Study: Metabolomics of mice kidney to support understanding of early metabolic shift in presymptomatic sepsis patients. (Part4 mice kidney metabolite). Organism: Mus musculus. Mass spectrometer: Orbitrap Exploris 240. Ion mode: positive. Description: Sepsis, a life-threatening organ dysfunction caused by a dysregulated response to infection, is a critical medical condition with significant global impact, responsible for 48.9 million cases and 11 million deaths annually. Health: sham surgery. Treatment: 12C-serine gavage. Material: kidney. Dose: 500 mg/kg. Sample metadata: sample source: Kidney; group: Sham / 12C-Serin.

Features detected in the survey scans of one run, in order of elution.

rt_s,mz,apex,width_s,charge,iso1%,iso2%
438,715.167,5.2e5,3,-,-,-
438,651.353,4.7e5,3,-,-,-
438,769.629,3.8e5,3,-,-,-
438,123.117,3.0e5,8,-,-,-
438,776.254,2.7e5,3,-,-,-
439,821.961,3.0e5,3,-,-,-
439,195.138,2.9e5,4,-,-,-
439,74.060,2.1e5,5,-,-,-
439,101.096,1.2e6,3,-,-,-
439,804.204,9.6e5,3,-,-,-
439,804.459,7.4e5,3,-,-,-
439,83.085,4.7e5,3,-,-,-
439,185.116,4.5e5,5,-,-,-
439,109.101,3.6e5,7,-,-,-
439,776.148,3.4e5,3,-,-,-
439,945.505,2.9e5,4,-,-,-
440,227.125,1.6e6,3,-,-,-
440,172.133,1.6e6,3,-,-,-
440,155.107,8.3e5,5,-,-,-
440,195.099,4.1e5,3,-,-,-
440,173.117,3.9e5,3,-,-,-
441,358.270,1.0e6,5,-,-,-
441,730.006,8.3e5,4,-,-,-
441,729.806,6.8e5,2,-,-,-
441,819.432,4.5e5,4,-,-,-
441,380.252,3.8e5,4,-,-,-
441,569.983,1.7e6,3,3,103,-
441,129.091,6.4e5,3,-,-,-
441,864.468,3.5e5,3,-,-,-
441,90.977,2.2e5,8,-,-,-
442,198.149,1.1e6,3,-,-,-
443,89.071,1.2e6,3,-,-,-
443,853.813,9.1e5,3,3,121,-
443,792.305,7.9e5,3,-,-,-
443,207.159,1.7e6,3,-,-,-
443,758.401,9.5e5,3,-,-,-
443,758.204,8.3e5,3,-,-,-
443,758.503,6.9e5,3,-,-,-
443,792.416,6.7e5,3,-,-,-
443,177.127,5.5e5,3,-,-,-
443,842.556,5.4e5,3,-,-,-
443,151.096,5.4e5,5,-,-,-
443,842.447,4.3e5,4,-,-,-
444,183.138,1.1e6,3,-,-,-
444,761.733,1.1e6,5,-,-,-
444,222.146,9.8e5,3,-,-,-
444,95.085,9.1e5,3,-,-,-
444,856.821,6.6e5,7,-,-,-
444,334.178,6.2e5,3,-,-,-
444,201.148,5.1e5,3,-,-,-
444,165.127,4.7e5,3,-,-,-
445,289.212,1.1e6,2,-,-,-
445,903.510,8.1e5,3,-,-,-
445,637.027,7.7e5,3,-,-,-
445,903.257,7.0e5,3,-,-,-
445,761.843,6.9e5,3,-,-,-
445,761.622,5.8e5,5,-,-,-
445,857.074,5.3e5,5,-,-,-
446,762.069,8.1e5,4,-,-,-
446,828.946,7.9e5,3,2,93,-
446,663.559,7.4e5,3,-,-,-
446,768.209,7.0e5,2,-,-,-
446,856.699,5.5e5,4,-,-,-
446,170.117,2.3e5,3,-,-,-
447,812.457,1.5e6,3,2,67,-
447,778.184,1.4e6,3,-,-,-
447,875.208,1.3e6,3,-,-,-
447,875.455,1.1e6,4,-,-,-
447,777.961,9.4e5,3,3,146,-
447,875.081,8.9e5,3,-,-,-
447,700.567,6.5e5,3,-,-,-
447,814.942,1.7e6,3,-,-,-
447,652.154,1.5e6,3,-,-,-
447,910.507,1.4e6,3,-,-,-
447,814.692,1.3e6,3,2,89,-
447,910.254,1.3e6,3,2,78,-
447,607.340,1.1e6,3,-,-,-
447,652.354,8.7e5,3,-,-,-
447,372.286,4.7e5,3,-,-,-
448,784.451,8.0e5,5,-,-,-
448,817.986,4.0e5,3,-,-,-
449,309.227,1.6e6,4,-,-,-
449,748.420,1.0e6,3,-,-,-
450,85.716,1.8e6,3,-,-,-
450,781.421,1.3e6,3,-,-,-
450,203.086,6.5e5,15,-,-,-
450,815.442,6.0e5,5,-,-,-
450,969.036,5.4e5,5,-,-,-
451,768.230,7.2e5,4,-,-,-
453,783.841,1.2e6,4,-,-,-
453,155.107,5.6e5,13,-,-,-
453,784.040,6.9e5,4,-,-,-
454,236.072,1.3e6,3,-,-,-
454,212.164,1.2e6,3,-,-,-
455,158.027,1.3e6,3,-,-,-
455,836.670,4.0e5,5,-,-,-
455,871.511,3.7e5,5,-,-,-
456,799.232,1.5e6,3,-,-,-
456,743.626,1.4e6,3,-,-,-
456,347.170,1.1e6,3,-,-,-
